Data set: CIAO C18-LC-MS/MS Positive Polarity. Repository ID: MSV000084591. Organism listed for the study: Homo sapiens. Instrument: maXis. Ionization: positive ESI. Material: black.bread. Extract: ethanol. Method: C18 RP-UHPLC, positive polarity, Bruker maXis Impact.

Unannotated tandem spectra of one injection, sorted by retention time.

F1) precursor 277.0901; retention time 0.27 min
strong (>30%): 277.090
medium (5-30%): 118.087 185.043 201.049
weak (<5%): 146.974 167.020 221.020

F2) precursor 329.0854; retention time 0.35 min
strong (>30%): 167.032 329.084
medium (5-30%): 136.062 144.960 149.019 152.057 168.033 168.114 172.955 185.042 201.077 231.087
weak (<5%): 196.024 199.064 312.135

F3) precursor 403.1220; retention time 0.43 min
strong (>30%): 241.069 403.123
medium (5-30%): 242.072
weak (<5%): 151.034

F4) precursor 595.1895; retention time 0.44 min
strong (>30%): 127.040 271.081
medium (5-30%): 128.042 165.055 183.066 193.053 225.077 235.060 243.084 253.071 254.071 272.088 289.090 291.097
weak (<5%): 99.045 145.051 226.086 311.070 433.126

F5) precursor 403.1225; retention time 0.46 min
strong (>30%): 241.070 403.121
medium (5-30%): 191.027 242.073
weak (<5%): 201.015

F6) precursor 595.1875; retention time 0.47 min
strong (>30%): 127.040 225.077 253.069 271.081
medium (5-30%): 128.043 145.050 165.055 183.064 193.049 207.062 211.061 235.062 243.087 272.084 289.099 291.099
weak (<5%): 85.028 205.048 213.077 236.066 254.078 261.074 313.086 349.095 433.133 593.178

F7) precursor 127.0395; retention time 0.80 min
strong (>30%): 127.039
medium (5-30%): 109.029

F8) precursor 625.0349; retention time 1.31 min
strong (>30%): 622.029
medium (5-30%): 540.006 623.031
weak (<5%): 331.954 393.972 413.977 415.973 455.988 475.995 477.990 541.009 558.017

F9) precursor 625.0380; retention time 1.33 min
strong (>30%): 622.029
medium (5-30%): 540.006 623.032
weak (<5%): 331.956 351.961 393.972 413.978 415.974 455.989 475.995 477.990 541.009 558.017

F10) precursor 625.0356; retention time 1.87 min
strong (>30%): 622.029
medium (5-30%): 540.006 623.032
weak (<5%): 331.955 393.970 413.978 415.973 455.987 475.994 477.990 541.010 558.017

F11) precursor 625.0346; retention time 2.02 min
strong (>30%): 622.029
medium (5-30%): 540.007 623.032
weak (<5%): 331.955 393.972 413.978 415.973 455.988 475.993 477.990 541.010 558.018

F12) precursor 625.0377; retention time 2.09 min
strong (>30%): 622.029
medium (5-30%): 477.990 540.007 623.032
weak (<5%): 289.944 331.955 351.961 393.972 413.978 415.973 455.988 475.995 541.009 558.017

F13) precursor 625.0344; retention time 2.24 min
strong (>30%): 622.029
medium (5-30%): 540.006 623.031
weak (<5%): 331.953 393.971 413.978 415.973 455.989 475.994 477.991 541.008 558.017

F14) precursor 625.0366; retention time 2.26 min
strong (>30%): 622.029
medium (5-30%): 540.007 623.032
weak (<5%): 331.955 393.972 413.978 415.973 455.988 475.995 477.990 541.008 558.017

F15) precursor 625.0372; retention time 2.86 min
strong (>30%): 622.029
medium (5-30%): 540.006 623.032
weak (<5%): 331.954 351.962 393.971 413.978 415.974 455.989 475.995 477.991 541.009 558.017

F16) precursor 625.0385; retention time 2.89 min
strong (>30%): 622.029
medium (5-30%): 540.007 623.032
weak (<5%): 331.955 351.961 393.972 413.977 415.975 455.988 475.995 477.989 541.009 558.018

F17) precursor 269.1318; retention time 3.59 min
strong (>30%): 181.078 182.085 197.072 198.080 219.093 221.108 233.107 251.117
medium (5-30%): 123.081 130.065 137.096 148.049 163.079 183.088 184.088 185.071 193.071 195.106 206.084 207.092 208.102 220.099 222.109 223.122 232.105 234.119 252.123 267.122

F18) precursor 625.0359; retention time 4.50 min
strong (>30%): 622.029
medium (5-30%): 540.007 623.032
weak (<5%): 331.955 393.972 413.978 415.972 455.988 475.994 477.990 541.008 558.016

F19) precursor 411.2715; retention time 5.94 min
strong (>30%): 411.271
medium (5-30%): 97.067 121.062 123.043 123.079 163.074 181.078 191.069 195.105 209.080 223.095 237.110 251.089 265.108
weak (<5%): 121.107

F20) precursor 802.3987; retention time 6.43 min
strong (>30%): 337.275 538.292 556.303 557.308
medium (5-30%): 122.060 123.043 137.058 140.073 152.072 188.093 193.085 197.077 209.079 220.036 237.110 250.049 294.076 338.278 350.144 478.296 539.294 558.314 586.315 604.327 605.327 766.380
weak (<5%): 134.062 311.146

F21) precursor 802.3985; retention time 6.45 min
strong (>30%): 337.275 556.305
medium (5-30%): 122.062 123.044 140.073 152.071 165.092 179.070 188.093 197.080 209.079 223.096 235.131 253.108 255.125 267.120 294.076 309.133 338.277 350.145 369.185 401.180 441.217 538.293 557.304 586.321 622.327 766.379

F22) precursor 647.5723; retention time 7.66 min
strong (>30%): 324.290
medium (5-30%): 123.042 137.058 181.084 197.078 209.081 306.282 307.266 321.240 323.147 325.165 325.295 327.146 329.158 346.272
weak (<5%): 62.061 109.102 123.118 193.084 245.229 255.125 297.127 321.166 323.112 325.125 326.297 347.270 645.325

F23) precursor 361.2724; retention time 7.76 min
strong (>30%): 361.271
medium (5-30%): 93.072 99.045 117.068 123.043 123.083 200.095 305.140 305.210 359.210

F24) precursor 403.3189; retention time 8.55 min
strong (>30%): 403.318
medium (5-30%): 109.064 121.063 123.042 123.082 137.059 165.092 179.068 197.081 255.122 265.104
weak (<5%): 79.056 83.085 97.065 117.960 121.101 125.022 155.068 198.081 211.095 311.294 312.292 317.249 337.214

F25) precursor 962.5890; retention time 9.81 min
strong (>30%): 962.587
medium (5-30%): 681.344 683.360
weak (<5%): 123.042 137.058 181.084 195.097 197.078 209.081 211.094 237.111 455.230 682.350 684.368 799.524

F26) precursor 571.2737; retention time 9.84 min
strong (>30%): 123.042 181.085 193.083 197.079 209.079 237.110
medium (5-30%): 121.063 123.080 137.058 179.069 195.101 223.094 235.135 239.090 251.091 251.122 253.106 267.122 269.137 271.116 295.116 295.147 307.147 311.146 323.150 325.165 351.177 569.307

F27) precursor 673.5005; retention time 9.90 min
strong (>30%): 673.501
medium (5-30%): 123.042 137.058 181.084 193.084 197.080 209.080 211.097 223.095 237.111 253.105 271.116 311.148 329.159 337.233 341.157 353.157 369.191 401.175 575.499 671.483
weak (<5%): 195.098 255.119 267.124 323.148 338.233 365.155 415.191

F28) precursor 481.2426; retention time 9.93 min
strong (>30%): 224.121 225.125 237.109 479.281
medium (5-30%): 123.042 123.081 137.058 163.072 165.052 177.089 179.070 179.106 181.086 193.083 195.099 205.084 209.081 221.110 235.095 235.130 251.087 251.129 253.104 254.158 307.148 349.160 351.178 481.243

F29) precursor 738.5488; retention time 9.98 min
strong (>30%): 738.549
weak (<5%): 123.042 137.057 181.086 193.083 195.100 197.080 209.079 211.095 223.095 237.111 251.127 253.105 255.124 271.119 295.150 304.264 307.156 311.146 323.146 325.164 329.160 345.156 357.153 379.176 381.191 423.203 736.533

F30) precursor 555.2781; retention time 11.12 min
strong (>30%): 97.065 123.042 123.081 137.058 181.083 195.100 197.079 209.077 223.095 237.111 251.125 267.118 295.115 295.152 311.147 538.459 553.293
medium (5-30%): 179.069 179.107 193.085 221.116 235.131 255.120 283.117 307.156 309.135 309.168 351.178
